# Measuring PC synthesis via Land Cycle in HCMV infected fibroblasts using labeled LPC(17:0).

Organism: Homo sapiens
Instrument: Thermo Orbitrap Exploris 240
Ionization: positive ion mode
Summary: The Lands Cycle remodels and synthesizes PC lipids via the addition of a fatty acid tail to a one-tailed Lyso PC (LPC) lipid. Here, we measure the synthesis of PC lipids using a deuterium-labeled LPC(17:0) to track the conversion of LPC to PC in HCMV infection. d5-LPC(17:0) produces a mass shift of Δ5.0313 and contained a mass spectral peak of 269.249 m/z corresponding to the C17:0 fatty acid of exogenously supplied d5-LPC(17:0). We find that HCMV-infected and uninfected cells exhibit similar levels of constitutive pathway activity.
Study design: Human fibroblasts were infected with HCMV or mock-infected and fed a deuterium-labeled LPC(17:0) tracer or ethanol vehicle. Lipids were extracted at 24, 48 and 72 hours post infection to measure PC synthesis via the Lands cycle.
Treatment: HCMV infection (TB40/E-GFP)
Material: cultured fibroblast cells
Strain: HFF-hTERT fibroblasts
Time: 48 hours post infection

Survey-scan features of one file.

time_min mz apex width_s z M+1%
4.71 303.232 5.3e5 11 1 21
4.71 257.226 9.5e4 13 - -
4.71 484.384 6.5e4 37 - -
4.72 623.317 1.9e5 11 1 30
4.72 584.328 8.4e4 12 - -
4.72 285.221 7.0e4 14 - -
4.73 601.335 1.2e5 13 - -
4.73 551.355 8.5e4 11 - -
4.73 509.307 6.0e4 10 - -
4.74 652.419 7.9e4 16 1 43
4.74 314.342 6.4e4 10 - -
4.75 430.389 1.1e5 11 - -
4.75 394.353 6.2e4 11 - -
4.75 596.500 5.7e4 11 - -
4.76 550.350 3.2e5 11 - -
4.76 634.408 1.5e5 14 1 56
4.76 367.284 9.9e4 9 1 26
4.76 372.290 8.2e4 11 - -
4.76 352.321 6.8e4 8 - -
4.76 621.396 5.2e4 11 - -
4.77 530.324 1.2e5 11 1 38
4.77 532.304 1.1e5 12 - -
4.77 574.350 9.3e4 13 - -
4.77 552.267 6.4e4 11 - -
4.77 219.211 5.9e4 16 - -
4.77 586.452 5.8e4 22 - -
4.79 329.269 6.0e4 8 - -
4.79 404.352 5.3e4 9 - -
4.80 508.303 1.8e5 11 - -
4.80 269.247 1.1e5 11 1 23
4.80 552.306 5.6e4 10 - -
4.81 351.251 6.0e4 13 - -
4.82 667.438 5.8e4 9 - -
4.83 526.315 1.6e5 21 1 33
4.83 333.300 6.0e4 25 - -
4.83 289.253 5.9e4 13 - -
4.84 636.424 1.3e5 17 1 44
4.84 237.221 1.0e5 16 - -
4.84 548.296 7.5e4 11 - -
4.84 638.403 7.0e4 14 - -
4.85 510.355 2.2e5 12 - -
4.85 438.298 1.3e5 10 1 35
4.85 279.232 9.7e4 12 - -
4.86 325.159 5.1e4 14 - -
4.87 284.266 1.2e5 11 - -
4.87 698.461 9.6e4 9 1 37
4.87 678.434 7.5e4 13 - -
4.88 350.278 9.5e4 11 - -
4.88 328.296 7.8e4 10 - -
4.88 511.359 5.7e4 11 - -
4.89 280.263 1.6e5 13 - -
4.89 339.251 5.8e4 10 - -
4.90 381.347 6.6e4 8 - -
4.90 663.443 5.9e4 13 - -
4.90 640.418 5.5e4 8 - -
4.91 548.371 9.1e4 18 - -
4.91 556.397 6.5e4 10 - -
4.92 515.387 1.5e5 11 1 30
4.93 660.423 7.5e4 11 1 46
4.94 480.345 7.6e4 12 - -
4.94 253.253 5.4e4 9 - -
4.95 482.361 1.9e5 11 1 26
4.95 672.526 5.4e4 8 1 44
4.96 263.237 2.1e5 10 1 18
4.97 377.266 4.1e5 8 - -
4.98 288.922 1.5e5 191 - -
4.98 269.226 5.4e4 9 - -
5.00 395.363 2.1e5 7 1 25
5.00 288.240 7.6e4 13 - -
5.00 203.179 6.9e4 6 - -
5.00 835.239 5.8e4 9 - -
5.01 406.368 2.4e5 8 - -
5.01 355.283 2.2e5 16 - -
5.01 355.070 1.4e5 39 - -
5.01 724.476 1.3e5 7 - -
5.01 584.473 1.1e5 13 - -
5.01 427.303 9.2e4 10 - -
5.01 628.499 9.1e4 10 1 39
5.01 626.235 7.9e4 20 - -
5.02 676.455 6.8e5 9 - -
5.02 662.439 2.1e5 12 - -
5.02 378.270 1.3e5 8 - -
5.02 337.274 1.2e5 10 - -
5.02 381.298 1.0e5 9 - -
5.02 245.226 9.7e4 11 - -
5.02 390.313 9.4e4 10 - -
5.02 372.311 8.3e4 7 - -
5.02 655.437 8.0e4 8 - -
5.03 674.462 2.8e5 6 1 39
5.03 327.229 1.8e5 8 - -
5.03 526.431 9.7e4 34 - -
5.03 537.166 6.7e4 101 - -
5.03 574.387 6.1e4 6 - -
5.03 692.450 5.4e4 25 - -
5.04 287.237 3.6e5 10 - -
5.04 560.504 2.1e5 6 - -
5.04 371.101 1.2e5 49 - -
5.04 533.343 9.8e4 5 - -
5.04 479.320 6.3e4 11 - -
5.04 585.476 5.7e4 4 - -
5.05 654.434 2.0e5 11 - -
5.05 540.447 1.0e5 8 - -
5.05 427.389 8.1e4 4 - -
5.05 447.347 7.7e4 4 - -
5.05 669.453 7.1e4 6 - -
5.06 677.458 2.7e5 9 - -
5.06 738.426 9.7e4 6 - -
5.06 285.221 8.1e4 19 - -
5.06 407.372 7.6e4 8 - -
5.06 492.323 6.4e4 8 - -
5.06 357.384 6.0e4 5 - -
5.07 637.305 3.3e5 6 1 36
5.07 654.332 2.4e5 6 - -
5.07 532.340 2.2e5 8 - -
5.07 694.465 1.9e5 10 1 67
5.07 314.305 1.5e5 8 - -
5.07 464.313 1.1e5 13 - -
5.07 561.507 9.7e4 6 - -
5.07 675.443 8.4e4 8 - -
5.07 391.320 5.9e4 7 - -
5.07 295.190 5.5e4 11 - -
5.07 498.400 5.5e4 30 - -
5.08 533.502 3.7e5 8 1 45
5.08 475.297 1.2e5 13 - -
5.08 554.322 1.1e5 6 - -
5.09 409.379 6.9e5 8 1 25
5.09 508.376 2.3e5 10 1 33
5.09 668.450 1.8e5 12 - -
5.09 500.394 1.7e5 20 - -
5.09 513.526 1.3e5 8 - -
5.09 666.434 1.3e5 9 - -
5.09 496.421 1.3e5 9 - -
5.09 482.405 1.0e5 28 - -
5.09 542.525 7.3e4 4 - -
5.09 375.366 7.0e4 8 - -
5.09 528.410 6.5e4 33 - -
5.09 398.335 6.2e4 14 - -
5.10 674.439 9.8e4 9 - -
5.10 340.216 9.0e4 8 - -
5.10 648.423 7.6e4 5 - -
5.10 254.248 5.9e4 11 - -
5.11 326.305 2.4e5 8 - -
5.11 536.400 2.2e5 11 - -
5.11 539.551 1.0e5 7 - -
5.11 251.047 8.3e4 10 - -
5.11 588.259 7.3e4 6 - -
5.11 538.162 6.6e4 16 - -
5.12 336.326 4.8e5 5 1 22
5.12 504.306 4.3e5 8 1 35
5.12 268.264 4.0e5 10 1 24
5.12 354.337 3.6e5 7 1 25
5.12 374.363 2.7e5 12 - -
5.12 526.288 2.3e5 8 1 28
5.12 376.319 1.9e5 6 - -
5.12 455.457 1.5e5 6 - -
5.12 688.199 7.2e4 10 - -
5.12 273.221 6.5e4 9 - -
5.12 906.259 6.1e4 4 - -
5.12 225.043 5.3e4 8 - -
5.13 531.445 5.4e5 13 1 17
5.13 622.408 1.3e5 10 - -
5.13 508.340 1.0e5 6 - -
5.13 452.394 9.4e4 6 - -
5.13 341.269 8.7e4 11 - -
5.13 570.457 7.4e4 45 - -
5.13 614.340 5.9e4 6 - -
5.13 223.064 5.6e4 26 - -
5.14 608.522 1.2e5 4 - -
5.14 506.360 8.0e4 8 - -
5.14 367.321 6.1e4 6 - -
5.15 535.397 6.2e5 13 - -
5.15 400.248 1.2e5 8 - -
5.15 700.455 7.1e4 9 1 65
5.15 537.403 6.8e4 4 - -
5.15 551.371 6.4e4 5 - -
5.15 650.499 5.4e4 5 - -
5.16 614.535 6.3e5 12 1 41
5.16 546.353 3.0e5 9 1 34
5.16 397.331 2.0e5 11 - -
5.16 378.266 1.4e5 6 - -
5.16 600.520 1.3e5 9 1 42
5.16 572.488 8.2e4 12 - -
5.16 606.472 7.7e4 6 - -
5.16 686.574 5.6e4 5 - -
5.17 374.307 5.9e5 8 1 22
5.17 683.543 3.5e5 6 1 43
5.17 257.248 3.2e5 7 1 20
5.17 369.240 1.5e5 5 - -
5.17 348.311 1.1e5 7 - -
5.17 388.323 9.9e4 8 - -
5.17 437.219 7.1e4 8 - -
5.17 560.335 6.0e4 7 - -
5.17 416.354 5.8e4 8 - -
5.18 401.244 3.3e5 8 1 22
5.18 239.237 2.6e5 7 1 21
5.18 357.281 1.7e5 8 - -
5.18 415.237 1.5e5 8 1 30
5.18 441.280 8.9e4 5 - -
5.18 483.224 8.0e4 8 - -
5.18 770.668 7.5e4 5 1 43
